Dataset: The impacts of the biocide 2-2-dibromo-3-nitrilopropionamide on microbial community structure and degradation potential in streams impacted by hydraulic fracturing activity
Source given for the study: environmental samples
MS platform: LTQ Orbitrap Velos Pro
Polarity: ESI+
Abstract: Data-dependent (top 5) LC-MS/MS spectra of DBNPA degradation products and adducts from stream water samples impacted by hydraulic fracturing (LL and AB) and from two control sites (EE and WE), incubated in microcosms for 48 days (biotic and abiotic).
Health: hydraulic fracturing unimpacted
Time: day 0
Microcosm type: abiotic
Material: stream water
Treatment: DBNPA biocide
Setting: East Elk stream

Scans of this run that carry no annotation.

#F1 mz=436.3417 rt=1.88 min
118.9667 8, 119.9754 10, 120.0236 100, 120.9648 7, 210.9505 8, 211.1445 6, 212.9484 8, 244.2751 6, 322.9162 50, 323.9197 20, 324.9132 60, 325.9176 7, 379.9886 6, 391.2845 65

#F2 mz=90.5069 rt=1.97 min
72.0807 5, 77.9986 10, 78.9989 89, 82.9965 4, 83.9967 40, 88.0042 100

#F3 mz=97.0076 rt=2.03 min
78.9970 100, 97.0075 18

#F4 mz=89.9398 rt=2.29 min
52.0206 6, 52.9128 6, 54.9942 7, 66.0725 7, 68.9934 13, 71.0684 22, 72.0808 24, 77.9987 100, 78.9988 15, 82.9965 48, 83.9968 7, 85.0032 7, 87.0040 56, 88.0040 20

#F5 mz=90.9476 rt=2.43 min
67.8936 13, 69.1025 16, 78.0052 15, 78.9989 87, 83.9968 55, 88.0041 100, 88.9100 15, 89.0015 20

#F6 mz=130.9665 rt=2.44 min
89.9399 3, 98.0476 4, 112.9559 100, 120.0236 37, 130.9665 60

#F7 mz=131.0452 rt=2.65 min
89.9397 3, 112.9559 100, 120.0236 23

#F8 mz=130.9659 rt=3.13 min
112.9559 100, 120.0236 35, 130.9665 56

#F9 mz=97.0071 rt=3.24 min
57.8985 3, 67.8903 3, 69.9569 3, 72.9340 4, 78.9970 100, 87.0431 4, 97.0077 12

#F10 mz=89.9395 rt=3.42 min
62.0948 6, 63.9487 6, 64.0369 6, 68.0503 7, 68.9934 12, 77.9986 100, 78.9989 21, 82.9965 37, 87.0040 65, 88.0038 10

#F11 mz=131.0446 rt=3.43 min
112.9558 100, 120.0236 30

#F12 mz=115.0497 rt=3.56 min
54.0500 33, 65.8981 42, 69.0700 49, 69.9889 36, 71.9594 35, 74.9771 34, 85.0395 52, 89.8607 41, 93.1159 34, 97.0398 67, 97.0648 100, 100.0001 38, 105.9342 37

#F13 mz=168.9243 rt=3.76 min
120.0237 25, 125.1074 11, 125.9736 100, 126.9769 3, 127.0389 5, 139.1224 3, 139.9530 7, 141.1387 3, 154.0040 4, 168.9250 26

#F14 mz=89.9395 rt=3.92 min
59.0414 5, 68.9934 9, 72.0444 9, 77.9987 100, 82.9965 57, 87.0040 65

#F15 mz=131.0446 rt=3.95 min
89.9398 3, 98.0474 4, 112.9559 100, 120.0236 31

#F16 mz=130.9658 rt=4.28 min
89.9397 4, 98.0474 5, 112.9558 100, 120.0236 35, 130.9664 61

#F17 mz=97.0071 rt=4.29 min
60.9864 4, 78.9969 100, 88.8688 4, 97.0074 15

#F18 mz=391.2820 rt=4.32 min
120.0236 100, 122.1223 3, 138.0342 5, 149.0233 28, 167.0337 6, 279.1586 18, 347.9715 4, 372.7990 3

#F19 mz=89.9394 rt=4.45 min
68.9934 10, 72.0807 100, 76.9659 5, 77.9987 88, 80.0461 5, 82.9965 35, 87.0040 37, 88.0579 6

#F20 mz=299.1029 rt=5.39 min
76.9128 4, 76.9236 4, 81.0116 4, 82.1050 4, 120.0236 62, 126.9349 4, 184.9222 4, 217.8217 4, 237.2867 4, 241.8352 4, 271.9950 6, 277.0405 5, 280.8860 100, 290.2368 4

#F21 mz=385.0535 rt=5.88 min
366.7553 11, 367.0923 9, 368.0765 100

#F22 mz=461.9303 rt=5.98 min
381.8341 3, 381.9636 5, 416.8558 100, 416.8791 63, 443.7864 8, 443.9104 7, 444.7060 14, 445.7132 4, 446.7231 4

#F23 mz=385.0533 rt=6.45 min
349.0814 3, 350.0659 17, 367.0641 7, 367.0924 73, 368.0764 100

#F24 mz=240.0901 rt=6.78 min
112.0757 28, 128.0707 4, 194.1176 8, 204.1019 17, 212.1282 4, 222.1125 100

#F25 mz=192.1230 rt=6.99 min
156.1384 11, 164.1071 63, 174.1489 100

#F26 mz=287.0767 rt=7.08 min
142.0863 6, 160.0968 8, 177.0676 100, 230.9433 22, 242.1389 4, 248.9546 3, 252.1230 4, 256.9589 7, 269.1126 3, 269.1495 19, 269.1860 4, 270.1337 22

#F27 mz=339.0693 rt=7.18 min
293.9719 6, 294.0115 73, 318.8959 100, 336.9065 92

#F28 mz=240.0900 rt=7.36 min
112.0757 25, 114.0913 12, 128.0708 4, 178.1222 4, 194.1174 6, 195.1227 8, 198.1125 11, 204.1019 18, 212.1283 6, 222.0314 9, 222.1125 100

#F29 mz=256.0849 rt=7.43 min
111.0438 8, 112.0758 10, 128.0706 31, 145.0973 32, 146.0812 6, 210.0142 13, 210.1125 8, 227.9704 21, 238.1074 100, 238.1255 17, 238.1484 8, 239.1109 7, 239.1391 67, 239.1752 12

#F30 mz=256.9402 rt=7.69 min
112.0757 5, 128.0707 6, 130.0863 15, 158.9507 3, 222.1125 5, 238.9173 89, 239.1391 13, 240.1230 100

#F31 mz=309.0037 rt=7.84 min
102.9848 18, 120.0236 43, 193.0164 8, 211.0163 8, 211.0270 18, 220.9189 8, 228.9543 100, 238.9298 10, 249.8723 21, 265.9509 6, 267.8831 13, 290.9103 38, 290.9613 13, 291.1702 12

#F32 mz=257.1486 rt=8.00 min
112.0757 4, 128.0706 3, 130.0863 9, 222.1125 3, 238.9174 36, 239.1391 7, 240.1230 100

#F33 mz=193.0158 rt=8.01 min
150.0663 29, 165.0772 11, 166.0611 44, 176.0455 100

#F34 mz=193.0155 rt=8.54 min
150.0662 34, 165.0772 14, 166.0611 31, 176.0454 100

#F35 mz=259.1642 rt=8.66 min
102.9849 31, 114.0915 8, 115.0947 8, 120.0237 41, 128.0705 6, 129.0742 4, 168.0325 4, 200.1281 12, 214.0040 7, 225.1321 5, 242.0700 4, 242.1389 9, 242.1587 10, 243.1424 100

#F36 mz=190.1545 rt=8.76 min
102.9847 47, 104.1069 11, 120.0235 86, 146.0556 98, 147.0396 14, 161.9609 13, 162.0913 17, 164.0661 100, 165.0503 10, 167.9819 10, 168.9249 9, 172.0347 26, 172.0966 20, 172.1332 20

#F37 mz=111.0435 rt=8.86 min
83.0490 100, 102.9847 74

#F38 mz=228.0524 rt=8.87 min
100.0755 16, 101.0789 4, 102.9847 52, 120.0235 30, 128.0704 4, 182.1174 4, 192.1017 7, 209.1647 26, 209.9843 4, 210.0087 5, 210.1124 100, 210.1491 4, 210.1679 31, 211.1156 40

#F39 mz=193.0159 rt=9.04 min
102.9849 4, 120.0237 4, 150.0664 18, 164.1073 3, 165.0774 8, 166.0612 70, 176.0456 100

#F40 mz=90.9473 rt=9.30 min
72.9372 30, 78.9988 39, 79.9353 29, 83.9968 32, 88.0042 100

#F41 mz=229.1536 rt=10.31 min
100.1119 5, 101.1152 3, 102.9848 13, 108.0446 6, 120.0236 35, 209.1649 28, 211.1157 9, 211.1425 4, 211.1714 100, 212.1280 13

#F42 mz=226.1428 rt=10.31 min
64.9835 4, 100.1119 18, 102.9848 45, 114.8527 4, 120.0236 72, 151.9833 3, 170.8552 3, 171.9778 3, 209.1649 100

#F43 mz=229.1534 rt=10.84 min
100.1119 8, 101.1156 4, 102.9847 8, 108.0443 7, 120.0235 11, 209.1647 24, 211.1716 100, 212.1287 6

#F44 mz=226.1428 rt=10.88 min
79.0905 4, 83.8790 4, 100.1120 37, 102.9847 46, 104.1134 4, 113.9088 5, 120.0236 87, 146.9132 5, 165.9769 4, 174.9803 4, 199.7734 4, 204.1131 4, 209.1649 100, 222.1974 5

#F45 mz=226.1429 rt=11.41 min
54.9561 4, 67.0418 4, 99.9695 4, 100.1121 34, 102.9848 24, 120.0237 59, 120.8755 5, 141.9469 5, 142.9789 5, 154.0782 4, 184.8957 4, 202.0662 5, 209.1649 100, 218.0959 5

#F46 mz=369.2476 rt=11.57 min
120.0236 10, 225.1598 41, 242.1865 4, 327.0787 3, 334.2127 5, 335.1962 8, 351.0694 100, 351.1077 4, 351.1912 6, 351.2386 3, 352.2239 33

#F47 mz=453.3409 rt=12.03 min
120.0236 27, 210.1682 5, 337.2310 5, 355.9865 12, 435.3313 4, 436.3365 100

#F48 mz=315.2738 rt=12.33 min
120.0236 52, 185.2013 11, 217.0513 7, 227.1755 100, 241.0035 56, 252.8284 23, 270.0635 8, 270.1533 12, 270.8386 22, 287.0896 9, 297.1013 8, 297.1387 62, 297.1812 11, 298.1759 43

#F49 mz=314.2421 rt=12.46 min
120.0235 71, 209.1617 7, 214.1436 13, 226.1631 11, 228.1456 10, 230.1625 8, 252.8278 18, 269.1493 100, 270.8387 10, 296.0774 15, 296.1594 15, 296.9069 10, 297.1435 21, 297.1805 44

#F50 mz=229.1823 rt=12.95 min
100.1121 5, 101.1155 4, 120.0236 15, 209.1650 29, 210.1670 3, 211.1716 100

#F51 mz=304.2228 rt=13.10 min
120.0237 31, 204.0444 30, 220.0394 54, 232.0393 100, 233.0427 13, 248.0346 28, 276.0292 71, 277.0334 13, 285.1184 16, 286.1186 11, 286.1310 17, 286.1852 18, 286.7890 15, 287.0313 19

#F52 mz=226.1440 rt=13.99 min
54.9272 5, 58.9262 5, 74.0693 5, 81.0099 5, 97.0260 5, 100.1121 30, 120.0236 13, 140.8531 5, 167.7962 5, 176.9726 6, 179.0685 5, 205.0281 5, 209.1649 100, 210.1473 6

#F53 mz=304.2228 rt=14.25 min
120.0237 38, 204.0445 40, 215.1468 13, 220.0392 63, 232.0394 100, 233.0427 14, 248.0343 44, 270.1810 15, 275.9050 13, 276.0292 89, 284.1074 26, 286.1306 13, 286.1842 23, 287.0307 20

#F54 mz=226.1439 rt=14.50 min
65.0055 4, 85.8733 4, 97.9931 4, 100.1121 26, 120.0236 10, 137.0750 4, 137.1598 4, 139.8889 4, 144.0165 4, 164.9705 5, 196.9909 4, 198.2143 4, 209.1649 100, 210.1483 6

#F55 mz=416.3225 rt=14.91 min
120.0237 5, 159.0825 7, 165.9800 4, 257.1860 4, 318.8960 97, 335.1867 6, 336.9066 100, 370.2690 8, 371.2274 14, 371.3149 5, 372.3048 5, 398.2282 16, 398.2841 10, 398.8611 9

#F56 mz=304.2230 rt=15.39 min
120.0235 11, 204.0444 46, 220.0393 58, 232.0393 100, 233.0432 15, 248.0344 34, 259.1382 9, 276.0292 89, 277.0319 8, 284.1069 20, 286.1284 8, 286.1841 10, 286.7892 16, 289.9105 11

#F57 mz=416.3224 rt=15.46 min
106.0910 4, 120.0236 8, 159.0826 5, 183.0325 4, 247.1345 6, 281.1829 4, 318.8961 100, 336.9066 91, 370.2541 6, 371.2277 60, 371.3153 11, 398.2283 17, 398.2832 10, 398.8615 5

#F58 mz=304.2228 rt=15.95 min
120.0233 13, 204.0443 37, 220.0393 75, 232.0393 100, 233.0426 21, 248.0344 28, 276.0290 90, 277.0326 13, 284.1071 17, 286.1288 21, 286.1844 11, 286.7894 11, 287.1759 11, 289.9108 11

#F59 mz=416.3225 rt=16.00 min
120.0235 5, 247.1344 3, 318.8961 61, 335.1867 3, 336.9067 59, 370.2698 3, 371.2277 100, 371.3163 3, 372.3051 4, 398.2283 9, 398.2442 5, 398.2832 6, 398.8627 7

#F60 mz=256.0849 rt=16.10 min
112.1120 29, 120.0237 8, 128.0707 13, 128.1070 40, 129.1104 55, 145.0973 7, 221.1647 24, 227.1758 7, 228.1788 30, 238.1074 73, 238.1442 9, 238.1635 30, 239.1386 26, 239.1755 100
